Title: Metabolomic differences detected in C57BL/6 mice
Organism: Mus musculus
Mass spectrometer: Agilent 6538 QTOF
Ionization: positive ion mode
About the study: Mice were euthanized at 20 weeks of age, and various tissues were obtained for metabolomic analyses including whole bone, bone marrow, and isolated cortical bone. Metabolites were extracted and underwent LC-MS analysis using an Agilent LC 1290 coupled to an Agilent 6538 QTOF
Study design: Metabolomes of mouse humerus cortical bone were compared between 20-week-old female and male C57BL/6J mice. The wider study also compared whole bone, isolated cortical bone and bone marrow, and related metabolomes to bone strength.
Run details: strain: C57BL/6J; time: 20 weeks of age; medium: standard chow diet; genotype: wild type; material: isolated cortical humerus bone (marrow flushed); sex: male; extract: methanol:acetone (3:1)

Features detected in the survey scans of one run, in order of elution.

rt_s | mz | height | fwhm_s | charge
243 | 115.048 | 6.6e3 | 12 | -
243 | 279.067 | 5.2e3 | 11 | -
243 | 555.232 | 3.5e3 | 12 | -
243 | 886.934 | 3.5e3 | 12 | -
243 | 823.085 | 3.4e3 | 12 | -
243 | 266.193 | 2.6e3 | 12 | -
243 | 571.260 | 2.5e3 | 7 | -
243 | 1133.046 | 2.4e3 | 11 | -
244 | 529.094 | 1.1e4 | 10 | -
244 | 422.003 | 7.6e3 | 11 | -
244 | 632.126 | 7.0e3 | 8 | -
244 | 257.086 | 6.7e3 | 8 | -
244 | 654.112 | 6.7e3 | 8 | -
244 | 598.952 | 6.0e3 | 10 | -
244 | 801.103 | 5.8e3 | 12 | -
244 | 1230.027 | 5.7e3 | 10 | 1
244 | 904.136 | 5.2e3 | 8 | -
244 | 576.969 | 4.6e3 | 10 | -
244 | 676.095 | 4.6e3 | 18 | -
244 | 827.001 | 4.5e3 | 7 | -
244 | 475.935 | 4.3e3 | 22 | -
244 | 1029.146 | 4.3e3 | 7 | -
244 | 1120.985 | 4.1e3 | 11 | -
244 | 619.130 | 3.4e3 | 14 | -
244 | 248.148 | 2.9e3 | 8 | -
244 | 312.968 | 2.8e3 | 19 | -
244 | 1247.993 | 2.8e3 | 7 | -
244 | 1158.937 | 2.7e3 | 7 | -
244 | 326.945 | 2.7e3 | 19 | -
244 | 1236.075 | 2.5e3 | 7 | -
244 | 241.152 | 2.2e3 | 22 | -
244 | 882.150 | 2.2e3 | 5 | -
244 | 1197.713 | 2.0e3 | 8 | -
244 | 1136.965 | 2.0e3 | 8 | -
246 | 507.112 | 1.2e4 | 8 | -
246 | 779.118 | 1.2e4 | 5 | -
246 | 1023.096 | 1.1e4 | 7 | 1
246 | 648.051 | 1.1e4 | 8 | -
246 | 789.042 | 1.1e4 | 8 | 1
246 | 451.958 | 9.3e3 | 10 | -
246 | 501.061 | 9.2e3 | 7 | -
246 | 1061.050 | 8.9e3 | 7 | 1
246 | 626.072 | 8.8e3 | 7 | -
246 | 1045.077 | 8.4e3 | 8 | 1
246 | 1083.029 | 8.1e3 | 10 | 1
246 | 914.051 | 6.9e3 | 7 | -
246 | 244.089 | 6.8e3 | 20 | -
246 | 1039.065 | 6.7e3 | 7 | -
246 | 1186.062 | 6.5e3 | 7 | -
246 | 1170.090 | 6.5e3 | 7 | -
246 | 1067.055 | 6.1e3 | 8 | -
246 | 376.046 | 5.9e3 | 7 | -
246 | 1208.047 | 5.8e3 | 7 | 1
246 | 1099.005 | 5.6e3 | 8 | -
246 | 1164.081 | 5.3e3 | 7 | -
246 | 958.019 | 5.3e3 | 8 | -
246 | 1192.072 | 4.9e3 | 7 | -
246 | 979.998 | 4.8e3 | 11 | -
246 | 920.107 | 4.6e3 | 7 | -
246 | 757.143 | 4.4e3 | 7 | -
246 | 1188.056 | 4.3e3 | 7 | -
246 | 701.984 | 3.9e3 | 8 | -
246 | 1224.019 | 3.7e3 | 8 | -
246 | 1077.023 | 3.5e3 | 5 | -
246 | 1041.067 | 3.5e3 | 7 | -
246 | 1209.714 | 3.2e3 | 11 | 3
246 | 1051.129 | 3.1e3 | 7 | -
246 | 1202.037 | 3.1e3 | 7 | -
246 | 1166.075 | 3.1e3 | 5 | -
246 | 1122.982 | 3.1e3 | 12 | -
246 | 960.017 | 3.0e3 | 7 | -
246 | 1172.084 | 3.0e3 | 7 | -
246 | 952.007 | 2.9e3 | 10 | -
246 | 1355.040 | 2.9e3 | 7 | -
246 | 916.050 | 2.9e3 | 7 | -
246 | 964.070 | 2.9e3 | 14 | -
246 | 1111.059 | 2.8e3 | 7 | -
246 | 1226.018 | 2.7e3 | 5 | -
246 | 1101.002 | 2.7e3 | 7 | -
246 | 926.116 | 2.6e3 | 8 | -
246 | 725.967 | 2.6e3 | 8 | -
246 | 1269.977 | 2.5e3 | 8 | -
246 | 1333.060 | 2.5e3 | 5 | -
246 | 1289.966 | 2.5e3 | 8 | -
246 | 1371.012 | 2.4e3 | 8 | -
246 | 1254.007 | 2.3e3 | 10 | -
246 | 241.147 | 2.3e3 | 10 | -
246 | 1087.042 | 2.2e3 | 7 | -
246 | 144.099 | 2.2e3 | 8 | -
246 | 761.925 | 2.2e3 | 14 | -
246 | 1033.930 | 2.1e3 | 19 | -
246 | 1210.718 | 2.0e3 | 10 | -
247 | 473.934 | 1.3e4 | 18 | -
247 | 848.978 | 1.0e4 | 10 | 1
247 | 692.021 | 9.8e3 | 22 | -
247 | 723.963 | 6.7e3 | 11 | -
247 | 1105.013 | 6.1e3 | 8 | 1
247 | 288.989 | 6.0e3 | 7 | -
247 | 416.002 | 4.8e3 | 11 | -
247 | 709.986 | 4.8e3 | 23 | -
247 | 1142.968 | 4.0e3 | 20 | -
247 | 1252.008 | 3.9e3 | 7 | -
247 | 995.971 | 3.7e3 | 20 | -
247 | 1246.002 | 3.7e3 | 10 | -
247 | 819.387 | 3.6e3 | 12 | -
247 | 708.995 | 3.3e3 | 8 | -
247 | 205.123 | 3.2e3 | 25 | -
247 | 1267.981 | 3.2e3 | 18 | -
247 | 650.054 | 2.9e3 | 7 | -
247 | 151.126 | 2.8e3 | 101 | -
247 | 694.430 | 2.3e3 | 15 | -
247 | 230.155 | 2.2e3 | 33 | -
247 | 1392.993 | 2.1e3 | 7 | -
247 | 730.980 | 1.8e3 | 14 | -
248 | 582.974 | 1.1e4 | 25 | 1
248 | 839.016 | 9.7e3 | 22 | -
248 | 870.959 | 9.2e3 | 23 | 1
248 | 459.964 | 6.8e3 | 23 | -
248 | 1126.992 | 4.4e3 | 11 | 1
248 | 1257.720 | 4.3e3 | 15 | -
248 | 1001.981 | 4.0e3 | 23 | -
248 | 1017.954 | 3.9e3 | 23 | -
248 | 636.909 | 3.7e3 | 22 | -
248 | 458.965 | 3.4e3 | 23 | -
248 | 836.006 | 3.3e3 | 19 | -
248 | 973.992 | 2.9e3 | 18 | -
248 | 1055.913 | 2.4e3 | 8 | -
248 | 982.001 | 2.3e3 | 5 | -
248 | 489.913 | 2.2e3 | 20 | -
248 | 295.224 | 2.1e3 | 15 | -
250 | 276.082 | 2.5e3 | 11 | -
250 | 910.911 | 2.3e3 | 29 | -
250 | 135.098 | 2.2e3 | 14 | -
251 | 186.960 | 6.2e3 | 33 | -
251 | 930.897 | 5.2e3 | 25 | -
251 | 674.865 | 4.6e3 | 26 | -
251 | 495.231 | 4.4e3 | 18 | -
251 | 968.852 | 4.3e3 | 19 | -
252 | 350.920 | 1.3e4 | 30 | -
252 | 632.362 | 7.4e3 | 14 | 2
252 | 700.869 | 6.1e3 | 16 | -
252 | 392.909 | 3.3e3 | 10 | -
252 | 647.865 | 2.7e3 | 20 | -
252 | 1258.725 | 2.6e3 | 10 | 1
252 | 970.852 | 2.6e3 | 18 | -
252 | 155.059 | 1.8e3 | 5 | -
254 | 713.326 | 1.1e4 | 10 | 1
254 | 632.370 | 6.9e3 | 8 | 2
254 | 994.862 | 4.5e3 | 19 | -
254 | 697.356 | 4.4e3 | 10 | -
254 | 202.932 | 4.2e3 | 37 | -
254 | 1010.839 | 4.1e3 | 19 | -
254 | 1012.833 | 4.1e3 | 18 | -
254 | 684.895 | 3.8e3 | 5 | -
254 | 413.063 | 3.6e3 | 20 | -
254 | 539.900 | 3.5e3 | 23 | -
254 | 408.882 | 3.4e3 | 23 | -
254 | 569.848 | 3.0e3 | 20 | -
254 | 599.259 | 2.9e3 | 10 | -
254 | 511.209 | 2.8e3 | 10 | -
254 | 583.285 | 2.6e3 | 7 | -
254 | 147.087 | 2.5e3 | 45 | -
254 | 1115.850 | 2.5e3 | 15 | -
254 | 267.073 | 2.4e3 | 23 | -
254 | 1028.807 | 2.3e3 | 22 | -
254 | 785.899 | 1.7e3 | 12 | -
255 | 513.893 | 5.4e3 | 25 | -
255 | 821.858 | 4.1e3 | 23 | -
255 | 865.840 | 3.1e3 | 19 | -
255 | 1186.932 | 2.8e3 | 16 | -
255 | 940.900 | 2.0e3 | 14 | -
255 | 946.871 | 1.7e3 | 14 | -
256 | 805.885 | 1.2e4 | 19 | 1
256 | 620.931 | 9.2e3 | 26 | 1
256 | 952.882 | 8.9e3 | 20 | 1
256 | 646.352 | 7.0e3 | 11 | 2
256 | 366.896 | 5.5e3 | 26 | -
256 | 1099.875 | 4.7e3 | 18 | -
256 | 630.378 | 3.4e3 | 11 | -
256 | 1077.891 | 3.1e3 | 16 | 1
256 | 1230.894 | 3.0e3 | 14 | -
256 | 1148.977 | 2.8e3 | 25 | -
256 | 1045.951 | 2.8e3 | 15 | -
256 | 1208.915 | 2.8e3 | 15 | -
256 | 725.958 | 2.5e3 | 7 | -
256 | 1224.892 | 2.3e3 | 18 | -
256 | 615.294 | 2.1e3 | 5 | -
256 | 305.148 | 2.0e3 | 10 | -
256 | 1047.942 | 1.8e3 | 14 | -
256 | 923.930 | 1.8e3 | 11 | 1
256 | 1210.917 | 1.7e3 | 14 | -
258 | 876.970 | 1.2e4 | 25 | -
258 | 567.004 | 9.9e3 | 22 | -
258 | 892.943 | 9.2e3 | 23 | 1
258 | 171.979 | 8.2e3 | 31 | -
258 | 638.367 | 8.2e3 | 12 | 2
258 | 860.995 | 6.8e3 | 22 | 1
258 | 753.950 | 4.0e3 | 22 | -
258 | 769.924 | 3.9e3 | 25 | -
258 | 127.024 | 3.7e3 | 11 | -
